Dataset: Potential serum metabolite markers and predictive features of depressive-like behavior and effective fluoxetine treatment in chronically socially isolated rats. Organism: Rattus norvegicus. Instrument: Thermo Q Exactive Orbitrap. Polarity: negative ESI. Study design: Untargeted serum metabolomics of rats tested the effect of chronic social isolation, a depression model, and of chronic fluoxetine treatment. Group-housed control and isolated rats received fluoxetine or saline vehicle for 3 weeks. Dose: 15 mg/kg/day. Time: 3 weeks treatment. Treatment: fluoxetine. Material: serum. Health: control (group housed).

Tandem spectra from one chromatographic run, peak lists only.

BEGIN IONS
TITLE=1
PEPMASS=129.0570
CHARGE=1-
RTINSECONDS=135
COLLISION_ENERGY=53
108.5161 55
108.3272 61
85.0663 100
END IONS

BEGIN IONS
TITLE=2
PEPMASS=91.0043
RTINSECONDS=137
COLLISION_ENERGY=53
79.6067 100
68.8445 85
54.9605 84
53.1577 71
52.6567 79
END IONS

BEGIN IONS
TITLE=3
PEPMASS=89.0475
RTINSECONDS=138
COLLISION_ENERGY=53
87.0095 58
71.0140 100
END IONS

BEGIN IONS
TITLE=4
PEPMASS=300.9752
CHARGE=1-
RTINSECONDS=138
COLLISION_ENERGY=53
300.9760 50
192.7885 21
183.0456 56
101.0408 100
91.9740 26
80.9658 21
79.9577 28
57.9336 15
END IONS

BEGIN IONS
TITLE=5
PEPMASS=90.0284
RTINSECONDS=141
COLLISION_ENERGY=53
90.0284 100
80.6845 2
78.4673 2
72.0171 2
55.3528 1
END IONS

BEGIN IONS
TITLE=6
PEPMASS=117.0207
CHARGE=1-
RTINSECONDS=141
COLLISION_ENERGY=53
75.0471 23
74.0332 100
73.0298 33
56.0348 30
END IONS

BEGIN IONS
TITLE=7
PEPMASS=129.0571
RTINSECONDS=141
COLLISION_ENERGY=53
99.0881 71
95.8980 78
91.9231 76
87.1242 73
79.9576 100
71.9782 77
END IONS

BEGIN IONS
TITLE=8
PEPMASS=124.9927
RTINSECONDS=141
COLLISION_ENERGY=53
124.9926 23
101.9358 3
96.9610 100
91.9765 3
79.9576 18
END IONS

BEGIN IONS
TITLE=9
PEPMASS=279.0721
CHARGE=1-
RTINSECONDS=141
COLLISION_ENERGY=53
267.1934 36
115.0221 49
91.9737 100
69.9780 34
END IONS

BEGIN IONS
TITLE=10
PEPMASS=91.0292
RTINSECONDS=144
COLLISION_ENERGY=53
91.0294 100
74.4156 9
70.5378 10
64.1539 8
55.0154 8
END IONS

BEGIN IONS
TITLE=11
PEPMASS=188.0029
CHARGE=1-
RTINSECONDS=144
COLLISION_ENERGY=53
188.0029 32
146.1193 3
116.0519 6
108.0468 100
107.0389 24
79.9577 99
END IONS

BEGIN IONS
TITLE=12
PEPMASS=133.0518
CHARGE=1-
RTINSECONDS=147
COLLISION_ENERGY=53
133.0520 100
89.0252 10
87.0458 16
87.0096 14
75.0090 21
72.9933 36
71.0140 27
69.0348 15
57.0344 18
END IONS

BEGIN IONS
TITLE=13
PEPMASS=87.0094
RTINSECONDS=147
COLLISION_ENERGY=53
87.0094 100
75.0674 12
73.8779 12
60.0731 10
59.0138 9
57.9047 8
END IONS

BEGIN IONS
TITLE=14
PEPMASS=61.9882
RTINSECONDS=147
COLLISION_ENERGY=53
61.9883 100
END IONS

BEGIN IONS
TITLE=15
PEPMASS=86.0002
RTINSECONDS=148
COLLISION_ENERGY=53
86.0003 100
85.0191 17
END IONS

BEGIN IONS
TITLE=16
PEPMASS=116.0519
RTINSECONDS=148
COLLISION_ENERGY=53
116.0519 100
102.1223 11
74.0250 31
58.9323 8
53.9893 7
END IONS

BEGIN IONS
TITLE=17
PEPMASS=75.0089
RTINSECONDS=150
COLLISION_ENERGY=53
75.0090 100
70.4530 7
70.2090 9
END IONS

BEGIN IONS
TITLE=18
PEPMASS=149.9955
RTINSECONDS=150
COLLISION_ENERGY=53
149.9958 96
109.3830 83
97.2070 91
91.9748 96
89.2057 77
70.5331 100
60.8508 71
50.4724 76
END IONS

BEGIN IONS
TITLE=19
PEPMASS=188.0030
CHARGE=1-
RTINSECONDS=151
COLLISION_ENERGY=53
125.0764 9
115.9222 12
109.0502 98
108.0417 16
80.9571 13
79.9577 100
END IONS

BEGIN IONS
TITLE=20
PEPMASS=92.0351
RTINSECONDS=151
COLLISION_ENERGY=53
92.0352 100
72.9216 31
67.0273 28
64.3908 34
62.5098 29
56.5737 31
55.1285 36
END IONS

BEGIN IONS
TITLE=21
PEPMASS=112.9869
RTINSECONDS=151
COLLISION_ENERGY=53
83.5048 15
78.5181 11
75.0676 10
68.9957 100
63.7942 12
62.1371 12
60.8346 12
50.2301 10
END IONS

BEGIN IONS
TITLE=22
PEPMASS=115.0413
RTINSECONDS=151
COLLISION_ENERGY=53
91.9755 100
75.3956 65
75.3838 67
72.6700 75
56.4155 65
END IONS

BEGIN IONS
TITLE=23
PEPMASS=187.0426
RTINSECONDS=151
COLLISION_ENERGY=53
187.0426 94
177.9009 18
115.0222 100
91.9727 41
END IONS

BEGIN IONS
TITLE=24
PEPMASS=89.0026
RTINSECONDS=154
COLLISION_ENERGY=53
87.0095 73
71.0139 100
END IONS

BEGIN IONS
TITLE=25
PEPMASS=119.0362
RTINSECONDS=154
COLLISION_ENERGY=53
119.0362 100
109.9323 12
75.0089 55
72.9932 74
END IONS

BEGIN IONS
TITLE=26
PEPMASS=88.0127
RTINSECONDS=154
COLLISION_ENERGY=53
77.9857 92
56.6033 100
END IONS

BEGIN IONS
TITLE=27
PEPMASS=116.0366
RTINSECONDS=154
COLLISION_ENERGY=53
76.0362 18
74.0250 100
72.0457 20
END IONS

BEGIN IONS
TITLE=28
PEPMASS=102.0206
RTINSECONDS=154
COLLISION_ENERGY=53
74.0246 100
59.8928 71
53.4551 74
END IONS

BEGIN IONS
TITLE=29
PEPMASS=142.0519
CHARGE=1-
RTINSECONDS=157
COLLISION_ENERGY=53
142.0521 100
111.1329 10
93.2666 8
91.9743 24
85.1681 8
83.5085 8
55.4879 7
END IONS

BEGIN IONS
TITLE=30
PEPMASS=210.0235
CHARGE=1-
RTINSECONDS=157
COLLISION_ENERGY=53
210.0233 62
155.9487 6
130.0675 100
91.9755 9
80.9657 7
79.9576 97
68.0828 5
END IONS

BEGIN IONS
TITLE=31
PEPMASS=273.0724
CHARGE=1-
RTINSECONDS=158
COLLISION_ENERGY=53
96.9610 100
91.9777 42
91.9717 44
79.9577 39
END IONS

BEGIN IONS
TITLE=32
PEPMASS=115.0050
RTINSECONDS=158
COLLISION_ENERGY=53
94.3486 89
91.9728 100
66.8807 71
65.2497 76
64.0123 69
60.2511 72
END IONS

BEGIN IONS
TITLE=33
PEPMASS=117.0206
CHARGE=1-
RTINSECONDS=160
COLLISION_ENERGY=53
117.0206 5
99.9268 7
73.0296 100
55.0187 12
END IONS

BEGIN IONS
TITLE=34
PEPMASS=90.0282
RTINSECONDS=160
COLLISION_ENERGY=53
90.0284 100
88.0125 3
85.9131 2
72.0173 2
END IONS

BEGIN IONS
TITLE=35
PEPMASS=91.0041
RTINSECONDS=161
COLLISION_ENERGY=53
66.7017 81
62.7107 98
54.1927 100
END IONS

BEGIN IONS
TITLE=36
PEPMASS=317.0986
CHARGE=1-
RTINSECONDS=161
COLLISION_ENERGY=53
268.0216 27
91.9778 54
91.9720 52
89.0250 100
79.0234 19
70.9373 19
END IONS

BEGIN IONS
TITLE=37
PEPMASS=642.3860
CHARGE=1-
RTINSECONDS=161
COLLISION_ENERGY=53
579.3891 25
403.3604 18
378.9097 9
256.7880 8
126.9463 9
91.9745 26
86.0415 8
61.9882 100
59.0137 10
END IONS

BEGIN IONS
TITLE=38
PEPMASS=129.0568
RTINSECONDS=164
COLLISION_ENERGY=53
129.0572 40
114.0909 32
91.9749 100
84.9438 40
66.9525 33
END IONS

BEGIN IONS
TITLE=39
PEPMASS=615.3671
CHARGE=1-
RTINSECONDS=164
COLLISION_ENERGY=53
579.3909 100
558.5517 33
463.6927 29
403.3590 90
91.9715 46
59.0134 31
END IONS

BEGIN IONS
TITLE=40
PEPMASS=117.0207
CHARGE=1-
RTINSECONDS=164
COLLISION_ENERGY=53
91.9745 100
74.0331 79
73.0297 27
53.0407 28
END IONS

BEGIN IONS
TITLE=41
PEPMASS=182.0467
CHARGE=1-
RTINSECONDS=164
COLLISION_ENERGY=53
182.0470 29
138.0575 98
108.0466 100
97.8666 13
56.0135 11
END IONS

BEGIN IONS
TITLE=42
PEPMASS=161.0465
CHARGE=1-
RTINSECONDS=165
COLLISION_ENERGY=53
143.0363 69
99.0457 52
87.0094 100
72.0725 40
66.9067 36
57.0341 74
56.9245 33
END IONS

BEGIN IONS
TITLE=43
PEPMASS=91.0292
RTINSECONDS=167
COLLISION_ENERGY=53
91.0294 100
51.1359 12
51.0767 10
END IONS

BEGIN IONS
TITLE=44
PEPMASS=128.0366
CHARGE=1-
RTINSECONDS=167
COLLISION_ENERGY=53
128.0367 100
91.9763 4
89.4520 2
83.7545 2
82.0304 3
63.1500 2
58.1295 2
51.1547 2
END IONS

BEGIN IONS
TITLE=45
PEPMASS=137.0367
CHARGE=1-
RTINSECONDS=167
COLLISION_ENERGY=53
137.0369 56
119.0271 8
112.1405 5
109.0684 6
94.0308 100
93.0355 23
91.9738 14
END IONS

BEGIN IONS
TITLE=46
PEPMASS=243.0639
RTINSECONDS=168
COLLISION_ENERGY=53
163.0411 22
119.0515 100
93.0354 7
END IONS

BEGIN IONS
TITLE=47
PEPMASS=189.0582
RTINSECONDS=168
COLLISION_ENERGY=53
189.0586 100
117.0377 27
115.9222 17
115.0219 40
71.0139 27
END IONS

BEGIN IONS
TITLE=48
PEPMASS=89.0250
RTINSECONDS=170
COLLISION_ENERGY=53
89.0251 100
87.0094 2
71.0140 3
END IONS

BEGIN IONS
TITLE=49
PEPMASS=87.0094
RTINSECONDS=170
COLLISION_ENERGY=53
87.0094 100
81.2350 7
80.1124 7
61.3153 6
59.0138 9
53.5569 5
53.2361 5
END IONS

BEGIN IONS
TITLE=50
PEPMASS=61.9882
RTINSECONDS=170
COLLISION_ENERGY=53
61.9883 100
END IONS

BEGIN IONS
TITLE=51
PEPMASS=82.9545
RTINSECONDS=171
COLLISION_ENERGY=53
82.9546 100
66.9593 14
END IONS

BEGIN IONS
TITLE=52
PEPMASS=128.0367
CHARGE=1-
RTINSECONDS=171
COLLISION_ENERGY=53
91.9765 100
64.5967 71
62.8096 85
57.6574 85
END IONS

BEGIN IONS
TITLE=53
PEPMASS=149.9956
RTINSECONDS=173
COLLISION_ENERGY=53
149.9954 74
123.5283 52
106.7933 51
106.0057 100
89.4056 49
69.8618 46
60.1316 49
52.2433 43
END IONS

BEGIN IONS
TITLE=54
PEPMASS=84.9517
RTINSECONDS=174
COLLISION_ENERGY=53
84.9517 100
68.9563 14
52.9611 1
END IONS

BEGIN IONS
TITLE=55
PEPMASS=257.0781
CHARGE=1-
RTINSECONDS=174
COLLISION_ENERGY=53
237.1644 100
121.2212 88
104.9015 87
96.2898 90
80.1274 93
77.5306 83
54.4728 88
53.5372 70
52.0807 70
END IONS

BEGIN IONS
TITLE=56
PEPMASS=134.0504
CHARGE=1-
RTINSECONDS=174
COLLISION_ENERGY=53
134.0506 100
117.1051 8
65.9948 7
END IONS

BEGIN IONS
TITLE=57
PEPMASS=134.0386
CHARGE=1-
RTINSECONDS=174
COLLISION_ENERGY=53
134.0387 100
121.8707 37
53.9118 29
50.9033 27
END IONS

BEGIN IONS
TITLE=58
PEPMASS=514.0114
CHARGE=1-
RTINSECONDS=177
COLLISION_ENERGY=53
273.0080 28
264.1781 18
208.8361 18
193.0509 100
160.0415 65
142.0156 16
134.0387 51
END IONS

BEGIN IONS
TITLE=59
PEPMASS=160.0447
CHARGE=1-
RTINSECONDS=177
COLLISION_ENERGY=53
160.0416 100
116.0517 5
92.0511 5
88.1183 3
87.0457 3
63.9729 3
58.0294 5
END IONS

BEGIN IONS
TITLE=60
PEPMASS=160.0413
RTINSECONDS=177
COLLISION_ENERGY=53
160.0415 100
116.0518 7
115.9523 5
58.0296 13
56.9265 5
END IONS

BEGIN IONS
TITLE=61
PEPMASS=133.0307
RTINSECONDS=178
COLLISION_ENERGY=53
133.0310 100
130.9499 19
75.0092 34
72.9933 67
71.0139 33
57.0345 21
END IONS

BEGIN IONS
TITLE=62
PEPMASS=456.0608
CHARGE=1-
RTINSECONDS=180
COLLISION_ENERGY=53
426.6856 41
346.3053 33
340.1780 37
338.2005 36
307.0188 39
273.0076 34
216.1384 37
216.0501 38
193.0515 100
191.0197 35
134.0390 48
END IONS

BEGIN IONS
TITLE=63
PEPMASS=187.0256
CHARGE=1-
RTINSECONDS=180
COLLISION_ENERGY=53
143.0352 21
125.0258 80
115.0225 100
99.0464 64
93.1285 18
END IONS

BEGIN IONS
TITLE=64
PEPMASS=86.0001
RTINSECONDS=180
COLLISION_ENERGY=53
86.0003 100
71.6011 14
69.0329 15
68.0349 16
62.6309 14
54.7274 12
END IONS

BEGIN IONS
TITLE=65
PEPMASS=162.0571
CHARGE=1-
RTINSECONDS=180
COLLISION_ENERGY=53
162.0579 89
160.0415 100
132.0469 21
127.0650 20
125.9162 21
94.0058 17
END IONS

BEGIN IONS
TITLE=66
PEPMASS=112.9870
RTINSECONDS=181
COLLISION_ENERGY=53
108.7081 15
99.3768 15
91.9747 18
73.5225 13
68.9957 100
56.4079 12
END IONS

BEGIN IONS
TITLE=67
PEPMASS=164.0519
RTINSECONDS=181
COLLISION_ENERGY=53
136.5422 75
136.2324 64
120.0548 77
109.7073 58
96.8239 60
92.8309 60
92.0982 55
83.8642 56
66.7285 56
66.7165 54
66.0097 100
END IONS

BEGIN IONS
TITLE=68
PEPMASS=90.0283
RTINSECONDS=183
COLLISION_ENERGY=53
90.0285 100
87.4012 3
61.6289 3
56.5834 2
END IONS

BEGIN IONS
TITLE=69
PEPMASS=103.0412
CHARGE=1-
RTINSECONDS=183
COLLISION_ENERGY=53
103.0414 100
73.0297 43
59.0137 92
57.0344 85
END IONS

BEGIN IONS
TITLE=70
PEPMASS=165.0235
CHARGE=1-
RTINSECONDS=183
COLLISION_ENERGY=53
165.0234 8
122.9740 3
89.9803 4
80.9655 100
79.9578 11
END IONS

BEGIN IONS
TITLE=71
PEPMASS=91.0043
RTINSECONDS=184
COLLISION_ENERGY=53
73.9017 100
62.0922 85
59.0916 89
END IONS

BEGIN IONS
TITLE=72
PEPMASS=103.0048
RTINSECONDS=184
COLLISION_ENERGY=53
74.0667 11
73.0297 25
59.0138 100
57.0344 76
END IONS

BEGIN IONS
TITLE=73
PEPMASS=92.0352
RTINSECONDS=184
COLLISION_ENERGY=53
92.0354 100
78.1754 20
52.8156 16
52.1544 19
END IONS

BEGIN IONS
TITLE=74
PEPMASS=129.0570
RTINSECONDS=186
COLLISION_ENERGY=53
109.5426 80
93.4527 95
84.9436 100
70.0316 81
53.5185 90
END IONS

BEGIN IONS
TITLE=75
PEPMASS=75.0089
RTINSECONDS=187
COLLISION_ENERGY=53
75.0089 100
69.1686 16
END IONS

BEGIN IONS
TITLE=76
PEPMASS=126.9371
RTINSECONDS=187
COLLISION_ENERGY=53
101.4945 86
96.8066 80
84.2766 71
78.1468 83
68.7196 100
60.4225 73
57.4447 80
54.0575 81
END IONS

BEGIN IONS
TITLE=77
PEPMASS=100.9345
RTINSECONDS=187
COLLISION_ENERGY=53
100.9348 100
94.3613 68
76.1808 64
61.4328 79
57.1165 51
55.3581 57
51.6198 65
51.3306 71
END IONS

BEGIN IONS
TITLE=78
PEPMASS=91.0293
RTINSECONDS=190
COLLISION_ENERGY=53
91.0295 100
85.5239 16
76.4863 18
69.5130 15
59.4514 14
59.3746 15
57.0319 16
53.7788 13
51.3823 14
END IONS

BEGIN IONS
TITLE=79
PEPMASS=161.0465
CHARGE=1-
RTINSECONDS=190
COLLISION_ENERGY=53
161.0474 87
110.8681 74
87.0095 100
75.9954 60
59.9144 50
END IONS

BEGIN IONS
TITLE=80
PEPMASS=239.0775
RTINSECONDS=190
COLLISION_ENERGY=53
91.9771 100
91.9722 99
66.1916 50
50.8255 45
END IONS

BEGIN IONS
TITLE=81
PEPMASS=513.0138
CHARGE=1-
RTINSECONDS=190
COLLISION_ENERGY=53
513.0137 65
245.0124 56
165.0569 100
130.8701 22
121.0670 46
119.0517 78
91.9752 52
79.9578 39
77.1052 22
58.8892 18
54.9184 19
END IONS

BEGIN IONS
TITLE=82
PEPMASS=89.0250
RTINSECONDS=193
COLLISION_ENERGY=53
89.0250 100
87.0093 2
71.0138 3
END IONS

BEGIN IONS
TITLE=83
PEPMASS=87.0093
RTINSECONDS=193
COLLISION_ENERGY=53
87.0094 100
84.7750 11
83.8700 9
83.5388 15
51.1575 9
END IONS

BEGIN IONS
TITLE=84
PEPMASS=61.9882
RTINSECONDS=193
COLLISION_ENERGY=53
61.9882 100
END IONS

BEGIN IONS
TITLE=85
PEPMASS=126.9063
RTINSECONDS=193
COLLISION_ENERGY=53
126.9064 100
82.9464 2
59.9064 1
END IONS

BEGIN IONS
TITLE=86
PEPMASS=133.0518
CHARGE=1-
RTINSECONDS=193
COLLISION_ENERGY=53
133.0520 100
87.0458 13
87.0094 11
75.0090 19
72.9932 38
71.0139 29
60.9448 10
57.0344 13
END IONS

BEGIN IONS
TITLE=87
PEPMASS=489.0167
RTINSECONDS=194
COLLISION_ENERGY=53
420.2772 38
218.0979 41
211.8157 35
142.1235 35
119.0513 55
91.9741 100
73.0550 30
END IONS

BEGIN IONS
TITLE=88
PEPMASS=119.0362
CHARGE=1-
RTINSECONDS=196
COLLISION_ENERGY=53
76.0124 49
75.0091 56
74.0164 26
73.9967 86
72.9933 100
END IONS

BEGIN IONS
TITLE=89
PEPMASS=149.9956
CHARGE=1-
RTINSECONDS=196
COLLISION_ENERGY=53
149.9957 100
122.0000 49
114.4468 33
113.3618 39
106.0061 60
82.2137 32
77.3816 31
74.8129 31
62.6232 28
61.1277 26
57.2474 30
56.3735 28
50.1653 28
END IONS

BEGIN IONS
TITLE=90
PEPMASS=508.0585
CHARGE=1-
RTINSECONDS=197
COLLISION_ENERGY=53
445.3800 84
272.1854 100
91.9735 77
75.0305 71
59.0310 65
END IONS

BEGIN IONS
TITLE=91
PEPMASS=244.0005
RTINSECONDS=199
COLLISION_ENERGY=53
244.0002 29
208.0527 4
197.7889 5
164.0446 72
163.0412 8
120.0551 100
119.0516 27
92.0595 12
70.0483 4
69.0089 3
END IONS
